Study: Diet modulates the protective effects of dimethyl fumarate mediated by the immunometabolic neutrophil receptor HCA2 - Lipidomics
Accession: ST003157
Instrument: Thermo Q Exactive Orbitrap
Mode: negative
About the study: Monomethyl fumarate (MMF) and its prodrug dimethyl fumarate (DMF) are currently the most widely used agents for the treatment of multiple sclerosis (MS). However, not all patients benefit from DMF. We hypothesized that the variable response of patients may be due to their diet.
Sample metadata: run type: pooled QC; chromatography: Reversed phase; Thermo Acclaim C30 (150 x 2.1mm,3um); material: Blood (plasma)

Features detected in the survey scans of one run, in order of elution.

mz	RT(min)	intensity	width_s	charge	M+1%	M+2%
311.168	3.85	1.3e5	21	-	-	-
297.243	3.85	9.6e4	18	-	-	-
772.324	3.89	7.6e5	11	-	-	-
1363.672	3.89	5.6e5	23	1	82	-
1217.669	3.89	2.7e5	8	-	-	-
339.199	3.89	1.3e5	32	-	-	-
361.162	3.92	2.5e5	30	-	-	-
1081.696	3.98	8.1e5	11	-	-	-
1819.045	3.98	5.3e5	18	1	118	-
867.359	3.98	3.9e5	21	-	-	-
303.232	4.02	7.7e5	10	-	-	-
2343.391	4.02	6.2e5	11	-	-	-
1105.740	4.02	5.8e5	13	-	-	-
1083.696	4.02	4.7e5	13	-	-	-
1390.718	4.02	4.6e5	13	-	-	-
626.320	4.02	3.3e5	23	-	-	-
293.175	4.02	2.8e5	27	-	-	-
1296.688	4.06	6.9e5	23	-	-	-
548.296	4.10	7.4e5	8	-	-	-
1071.658	4.10	7.0e5	13	1	59	-
772.323	4.14	8.1e5	8	1	28	-
638.403	4.14	1.5e5	8	-	-	-
762.295	4.17	1.0e5	7	-	-	-
339.200	4.17	9.0e4	19	-	-	-
684.271	4.17	8.6e4	6	-	-	-
507.328	4.17	7.5e4	5	-	-	-
840.311	4.19	3.8e5	10	-	-	-
976.287	4.19	2.4e5	9	-	-	-
570.171	4.19	1.3e5	9	-	-	-
898.270	4.19	9.8e4	6	-	-	-
566.347	4.19	9.1e4	21	-	-	-
560.372	4.19	8.3e4	9	1	24	-
1058.289	4.19	7.4e4	9	-	-	-
797.111	4.19	6.0e4	7	-	-	-
992.261	4.19	5.5e4	7	-	-	-
825.107	4.22	4.3e5	9	1	49	24
1112.261	4.22	7.5e4	7	-	-	-
620.393	4.22	6.7e4	9	-	-	-
815.079	4.22	6.2e4	6	-	-	-
952.326	4.22	4.0e4	9	-	-	-
398.233	4.24	6.0e5	7	1	23	-
441.202	4.24	2.1e5	6	1	32	-
754.075	4.24	7.1e4	6	1	75	46
842.098	4.24	5.2e4	6	-	-	-
1034.245	4.24	4.9e4	9	-	-	-
945.574	4.24	3.8e4	12	1	62	-
745.048	4.24	3.5e4	6	-	-	-
655.159	4.27	1.2e5	6	1	47	42
445.332	4.27	7.4e4	18	-	-	-
1128.603	4.27	4.4e4	6	-	-	-
645.130	4.27	4.3e4	7	-	-	-
647.128	4.27	3.5e4	6	-	-	-
605.239	4.29	3.6e5	7	1	41	-
396.218	4.29	2.7e5	9	1	20	-
627.220	4.29	1.9e5	9	1	38	-
649.203	4.29	1.4e5	7	1	32	-
875.532	4.29	8.2e4	6	1	45	-
673.227	4.29	7.7e4	7	1	40	-
671.185	4.29	4.4e4	7	-	-	-
1106.622	4.29	3.8e4	6	1	110	-
589.448	4.31	1.4e5	12	1	45	-
859.537	4.31	1.3e5	8	1	50	13
299.259	4.31	5.4e4	7	1	20	-
467.314	4.31	4.8e4	12	-	-	-
552.367	4.31	4.6e4	12	1	38	-
611.430	4.31	3.9e4	9	1	51	-
522.321	4.34	1.7e5	8	1	26	-
873.516	4.34	7.9e4	8	-	-	-
329.249	4.34	7.7e4	8	-	-	-
492.346	4.34	6.1e4	12	1	35	-
724.484	4.36	1.8e5	9	1	51	11
464.315	4.40	6.3e5	9	1	24	-
494.362	4.40	5.3e5	9	1	30	4
554.383	4.40	4.2e5	9	1	33	5
463.289	4.40	3.6e5	9	1	28	-
481.299	4.40	3.1e5	9	1	32	6
650.366	4.40	2.6e5	11	1	29	-
718.353	4.40	1.9e5	11	1	35	8
981.131	4.40	1.8e5	9	1	63	40
297.280	4.40	1.3e5	12	1	23	-
786.341	4.40	1.1e5	11	1	39	-
491.323	4.40	1.0e5	12	1	26	-
854.328	4.40	1.0e5	11	1	36	-
922.316	4.40	8.9e4	12	1	32	-
990.303	4.40	7.7e4	19	1	35	-
489.356	4.40	6.3e4	12	1	33	-
532.302	4.40	5.1e4	9	-	-	-
531.276	4.40	4.8e4	6	-	-	-
690.358	4.40	3.8e4	11	1	43	-
1126.278	4.40	3.8e4	16	-	-	-
646.410	4.40	3.6e4	9	-	-	-
467.374	4.42	1.5e5	12	1	29	-
971.103	4.42	7.5e4	9	1	64	51
998.121	4.42	6.4e4	9	1	49	-
313.079	4.42	6.3e4	9	-	-	-
737.164	4.42	6.1e4	7	1	62	-
622.371	4.42	5.7e4	9	1	43	-
754.153	4.42	5.5e4	9	1	66	57
485.069	4.42	4.7e4	11	-	-	-
600.290	4.42	3.9e4	7	-	-	-
447.308	4.42	3.6e4	7	-	-	-
805.151	4.42	3.6e4	9	-	-	-
605.369	4.42	3.5e4	9	-	-	-
727.134	4.46	8.6e4	7	1	71	68
524.336	4.46	5.0e4	9	-	-	-
297.047	4.46	4.2e4	12	-	-	-
466.331	4.49	2.5e5	9	1	24	-
974.565	4.49	8.9e4	9	1	56	21
494.326	4.49	5.8e4	10	1	26	-
1045.673	4.49	4.0e4	9	1	60	-
444.316	4.49	3.8e4	10	-	-	-
776.516	4.52	1.1e5	9	1	52	-
722.463	4.52	6.8e4	13	1	39	-
1283.644	4.52	6.3e4	7	1	71	30
511.347	4.54	5.9e4	9	1	30	-
469.330	4.54	4.8e4	37	-	-	-
501.315	4.56	8.2e5	13	1	34	6
648.471	4.56	2.8e5	8	1	41	8
694.476	4.56	1.2e5	8	1	38	-
684.448	4.56	6.2e4	10	1	33	34
367.285	4.56	4.7e4	30	1	26	-
569.303	4.58	6.2e4	12	1	36	-
452.279	4.58	6.0e4	10	-	-	-
692.430	4.58	4.6e4	16	-	-	-
670.447	4.58	4.5e4	10	1	44	-
1478.787	4.58	3.5e4	8	1	113	-
591.464	4.61	2.0e5	14	1	37	-
423.328	4.61	1.3e5	8	1	37	-
613.447	4.61	6.3e4	12	1	38	-
1332.729	4.63	1.0e5	10	1	74	26
477.305	4.66	8.0e5	10	1	32	4
485.338	4.66	5.1e4	9	1	31	-
703.506	4.66	4.9e4	9	-	-	-
463.289	4.68	2.5e5	10	1	33	-
929.581	4.68	1.8e5	10	1	53	-
1165.686	4.68	1.1e5	9	1	65	-
545.293	4.68	9.1e4	10	1	30	-
646.858	4.68	5.6e4	10	-	-	-
709.433	4.68	5.5e4	10	1	48	-
696.461	4.68	5.3e4	9	-	-	-
724.874	4.68	4.6e4	28	-	-	-
1045.589	4.68	4.4e4	9	-	-	-
478.294	4.68	3.6e4	10	-	-	-
531.277	4.68	3.5e4	9	-	-	-
1093.499	4.68	3.4e4	7	-	-	-
967.573	4.71	3.1e5	9	1	58	47
449.364	4.71	2.3e5	15	1	31	-
520.910	4.71	2.1e5	16	1	10	-
588.898	4.71	2.0e5	16	1	13	-
994.592	4.71	1.7e5	9	1	69	20
931.594	4.71	1.4e5	10	1	39	-
413.364	4.71	1.3e5	7	-	-	-
323.220	4.71	1.2e5	7	-	-	-
1027.662	4.71	1.1e5	9	1	53	-
471.346	4.71	1.1e5	17	1	39	-
656.886	4.71	1.1e5	22	-	-	-
602.914	4.71	9.8e4	11	-	-	-
340.211	4.71	9.2e4	7	-	-	-
452.923	4.71	9.2e4	17	-	-	-
683.933	4.71	9.0e4	19	1	15	-
378.154	4.71	8.3e4	15	-	-	-
255.233	4.71	7.1e4	9	-	-	-
751.920	4.71	6.6e4	14	-	-	-
977.602	4.71	6.6e4	9	1	71	-
678.481	4.71	6.5e4	7	-	-	-
632.476	4.71	6.1e4	10	1	44	-
871.574	4.71	5.9e4	7	1	51	-
475.328	4.71	5.6e4	10	-	-	-
510.882	4.71	5.2e4	16	-	-	-
670.902	4.71	5.2e4	14	-	-	-
819.908	4.71	4.9e4	9	-	-	-
799.134	4.71	4.9e4	7	-	-	-
459.196	4.71	4.2e4	7	-	-	-
604.872	4.71	3.8e4	9	-	-	-
423.348	4.71	3.6e4	25	-	-	-
1225.779	4.71	3.6e4	10	-	-	-
355.158	4.75	3.1e5	7	-	-	-
1249.691	4.75	9.7e4	8	1	67	-
534.926	4.75	7.6e4	17	-	-	-
665.357	4.75	5.7e4	24	1	42	-
578.870	4.75	5.5e4	19	-	-	-
1203.690	4.75	4.7e4	8	-	-	-
441.088	4.78	3.0e5	19	1	32	6
361.163	4.78	2.0e5	15	1	19	-
281.249	4.78	1.8e5	7	1	17	-
293.176	4.78	1.8e5	12	1	15	-
547.958	4.78	1.2e5	31	1	18	-
515.330	4.78	1.0e5	11	1	32	-
440.080	4.78	9.9e4	18	-	-	-
615.945	4.78	8.1e4	32	1	25	-
662.423	4.78	7.4e4	7	1	61	-
528.349	4.78	6.2e4	9	-	-	-
757.162	4.78	5.9e4	7	-	-	-
411.207	4.78	5.1e4	9	-	-	-
1061.400	4.78	4.9e4	7	-	-	-
689.175	4.78	4.6e4	7	-	-	-
983.568	4.78	4.1e4	10	-	-	-
988.172	4.78	4.0e4	7	-	-	-
621.186	4.78	3.7e4	7	-	-	-
708.489	4.80	5.0e5	9	1	47	15
800.357	4.80	1.3e5	10	1	35	-
349.236	4.80	1.1e5	9	-	-	-
366.226	4.80	9.4e4	7	-	-	-
585.487	4.80	6.9e4	7	-	-	-
776.476	4.80	6.3e4	7	1	45	-
825.150	4.80	5.7e4	7	-	-	-
947.590	4.80	5.2e4	14	1	64	-
690.398	4.80	5.1e4	10	-	-	-
485.211	4.80	4.2e4	9	-	-	-
553.199	4.80	4.1e4	7	-	-	-
993.415	4.80	4.1e4	7	-	-	-
721.462	4.80	3.7e4	7	-	-	-
351.135	4.80	3.4e4	17	-	-	-
663.473	4.82	3.1e5	12	1	36	6
622.409	4.82	2.4e5	12	1	38	10
664.382	4.82	2.2e5	10	1	32	-
562.388	4.82	2.1e5	10	1	35	-
732.369	4.82	1.6e5	10	1	39	-
868.345	4.82	9.8e4	10	1	39	-
936.332	4.82	8.6e4	10	1	49	-
1004.320	4.82	7.2e4	12	1	38	-
311.296	4.82	6.8e4	13	-	-	-
1265.630	4.82	5.1e4	9	1	70	-
729.179	4.82	4.7e4	7	1	63	-
867.435	4.82	4.6e4	9	-	-	-
1072.306	4.82	4.4e4	12	-	-	-
1074.362	4.82	3.6e4	9	-	-	-
799.448	4.82	3.5e4	10	-	-	-
666.436	4.86	7.6e5	12	1	36	8
606.415	4.86	3.9e5	12	1	38	9
603.451	4.86	3.0e5	12	1	35	8
734.424	4.86	8.0e4	10	1	35	-
802.411	4.86	6.6e4	10	1	47	-
870.399	4.86	6.0e4	10	1	45	-
938.386	4.86	5.8e4	10	1	53	-
731.460	4.86	5.1e4	12	1	41	-
734.504	4.86	5.1e4	10	1	59	-
1233.695	4.86	4.8e4	8	-	-	-
1006.374	4.86	4.4e4	10	-	-	-
429.374	4.86	3.8e4	10	-	-	-
880.619	4.86	3.7e4	8	-	-	-
689.488	4.90	2.0e5	18	-	-	-
958.571	4.92	2.5e5	8	1	69	-
629.467	4.92	1.3e5	11	-	-	-
433.332	4.92	5.3e4	8	-	-	-
753.518	4.95	4.5e4	9	-	-	-
1314.717	4.97	5.2e5	11	1	93	-
1293.533	5.00	3.0e5	9	-	-	-
344.998	5.00	2.7e5	10	-	-	-
727.226	5.00	2.6e5	12	-	-	-
1009.205	5.00	2.6e5	12	-	-	-
900.277	5.00	2.5e5	10	-	-	-
663.251	5.00	1.8e5	10	-	-	-
863.202	5.00	1.5e5	12	-	-	-
459.327	5.00	1.2e5	18	-	-	-
683.284	5.00	1.1e5	12	-	-	-
1225.546	5.03	5.8e5	9	1	69	-
832.290	5.03	5.3e5	12	1	33	-
1011.558	5.03	2.6e5	9	-	-	-
1079.544	5.03	2.5e5	9	-	-	-
591.250	5.03	2.3e5	10	-	-	-
487.379	5.03	1.9e5	12	-	-	-
425.364	5.03	1.7e5	8	-	-	-
1215.521	5.03	1.7e5	9	-	-	-
1157.559	5.05	7.7e5	9	1	70	29
315.041	5.05	4.6e5	10	-	-	-
491.320	5.05	4.0e5	10	1	45	-
577.318	5.05	3.9e5	10	1	41	-
595.263	5.05	3.8e5	9	-	-	-
968.265	5.05	2.8e5	10	-	-	-
1361.522	5.05	2.7e5	9	-	-	-
659.238	5.05	2.3e5	12	-	-	-
731.237	5.05	2.0e5	12	-	-	-
819.258	5.05	1.8e5	12	-	-	-
751.271	5.05	1.7e5	12	-	-	-
300.005	5.05	1.4e5	12	-	-	-
648.426	5.05	1.1e5	15	-	-	-
805.242	5.09	6.9e5	13	1	37	-
873.229	5.09	4.7e5	13	1	32	-
593.479	5.09	2.9e5	18	-	-	-
573.453	5.09	1.8e5	43	-	-	-
887.245	5.09	1.3e5	12	-	-	-
941.217	5.12	3.5e5	13	-	-	-
752.515	5.15	6.3e5	8	-	-	-
778.531	5.15	4.6e5	6	1	63	-
325.185	5.15	1.0e5	35	-	-	-
440.081	5.15	8.2e4	21	-	-	-
605.467	5.15	6.4e4	9	-	-	-
311.169	5.17	6.3e4	20	-	-	-
591.464	5.17	3.8e4	13	-	-	-
677.488	5.19	9.6e4	8	-	-	-
615.946	5.19	6.1e4	31	-	-	-
497.139	5.19	3.9e4	18	-	-	-
610.478	5.19	3.4e4	7	-	-	-
978.597	5.22	2.8e5	7	1	52	-
588.899	5.22	1.4e5	31	-	-	-
617.468	5.22	8.3e4	11	-	-	-
938.586	5.22	6.8e4	6	-	-	-
1029.594	5.22	6.8e4	6	1	77	-
452.923	5.22	6.8e4	31	-	-	-
709.515	5.22	6.3e4	7	-	-	-
505.335	5.22	5.6e4	7	-	-	-
751.920	5.22	5.1e4	13	-	-	-
1465.971	5.22	4.4e4	24	-	-	-
471.346	5.22	4.3e4	15	-	-	-
510.882	5.22	4.1e4	30	-	-	-
449.364	5.25	9.3e4	8	-	-	-
683.934	5.25	6.6e4	28	-	-	-
602.914	5.25	6.1e4	31	-	-	-
937.582	5.25	5.8e4	6	-	-	-
510.334	5.25	5.2e4	8	-	-	-
427.322	5.25	4.2e4	7	-	-	-
792.862	5.25	3.8e4	26	-	-	-
508.357	5.27	4.2e5	12	1	35	-
722.506	5.27	2.1e5	12	1	46	-
576.345	5.27	1.1e5	12	-	-	-
566.363	5.27	1.0e5	13	1	33	-
724.874	5.27	7.4e4	31	-	-	-
574.457	5.27	7.1e4	31	-	-	-
1311.675	5.27	6.3e4	7	1	69	-
1265.984	5.27	5.4e4	19	-	-	-
585.160	5.27	5.1e4	12	-	-	-
646.858	5.27	4.7e4	30	-	-	-
644.332	5.27	4.3e4	9	-	-	-
467.321	5.29	8.2e5	9	1	31	-
534.373	5.29	1.0e5	11	-	-	-
609.474	5.29	6.0e4	10	-	-	-
595.436	5.29	4.4e4	30	-	-	-
1165.990	5.29	3.7e4	15	-	-	-
657.934	5.29	3.4e4	16	-	-	-
676.502	5.33	2.1e5	10	1	51	-
547.309	5.33	1.7e5	10	1	52	-
615.297	5.33	6.6e4	7	-	-	-
1506.820	5.33	5.1e4	9	1	63	-
451.380	5.33	3.7e4	21	-	-	-
499.379	5.33	3.6e4	27	-	-	-
564.299	5.37	9.6e4	10	-	-	-
472.348	5.37	6.5e4	11	-	-	-
608.431	5.37	6.4e4	12	-	-	-
610.410	5.37	6.2e4	12	-	-	-
548.410	5.37	5.7e4	11	1	49	-
550.389	5.37	5.5e4	11	-	-	-
537.280	5.37	5.2e4	10	-	-	-
434.047	5.37	3.7e4	7	-	-	-
522.394	5.40	2.1e5	12	1	26	-
492.347	5.40	2.0e5	9	1	28	-
582.415	5.40	1.6e5	12	1	38	-
422.307	5.40	1.4e5	6	1	34	-
446.332	5.40	6.9e4	7	-	-	-
552.368	5.40	5.8e4	9	-	-	-
509.331	5.44	1.5e5	9	-	-	-
698.479	5.47	6.6e4	9	1	46	-
720.461	5.47	3.7e4	9	-	-	-
494.363	5.49	2.1e5	10	1	31	6
480.310	5.49	7.5e4	11	-	-	-
463.323	5.49	4.9e4	9	1	39	-
523.378	5.49	4.8e4	22	-	-	-
502.400	5.49	4.4e4	19	-	-	-
660.508	5.53	9.0e4	10	1	34	-
706.513	5.53	7.1e4	8	1	43	-
947.508	5.55	4.1e4	16	-	-	-
477.396	5.55	4.0e4	13	-	-	-
427.322	5.58	6.3e4	9	-	-	-
1231.717	5.58	5.4e4	7	-	-	-
1345.712	5.58	5.1e4	7	-	-	-
590.447	5.60	3.1e5	26	1	28	-
1277.724	5.60	1.7e5	8	1	55	28
734.506	5.60	1.2e5	8	1	40	-
650.442	5.60	5.5e4	7	-	-	-
929.521	5.60	4.6e4	7	-	-	-
503.412	5.64	7.6e4	7	-	-	-
842.557	5.64	5.8e4	7	-	-	-
510.373	5.64	4.6e4	5	-	-	-
738.890	5.64	3.9e4	27	-	-	-
673.394	5.67	6.4e5	10	-	-	-
923.507	5.67	2.4e5	13	-	-	-
809.369	5.67	2.2e5	10	-	-	-
759.492	5.71	4.1e5	13	1	56	-
1031.442	5.71	1.6e5	16	-	-	-
1008.471	5.75	8.3e5	12	1	82	-
1144.445	5.75	5.7e5	9	-	-	-
895.467	5.75	2.8e5	9	-	-	-
862.466	5.75	2.2e5	9	-	-	-
954.498	5.75	2.0e5	9	-	-	-
293.176	5.75	1.5e5	15	-	-	-
547.958	5.75	1.5e5	20	-	-	-
501.396	5.75	1.5e5	38	-	-	-
1076.457	5.78	5.6e5	9	1	53	-
821.498	5.78	5.1e5	9	1	36	-
794.478	5.78	3.6e5	9	-	-	-
827.479	5.78	3.2e5	13	-	-	-
441.089	5.78	2.1e5	13	-	-	-
459.328	5.78	1.2e5	13	-	-	-
634.446	5.82	6.5e5	12	-	-	-
520.911	5.82	1.9e5	109	-	-	-
378.154	5.82	1.4e5	16	-	-	-
1343.752	5.87	6.8e5	8	-	-	-
717.520	5.87	6.7e5	10	1	48	-
650.441	5.87	4.1e5	11	-	-	-
657.499	5.87	3.7e5	8	-	-	-
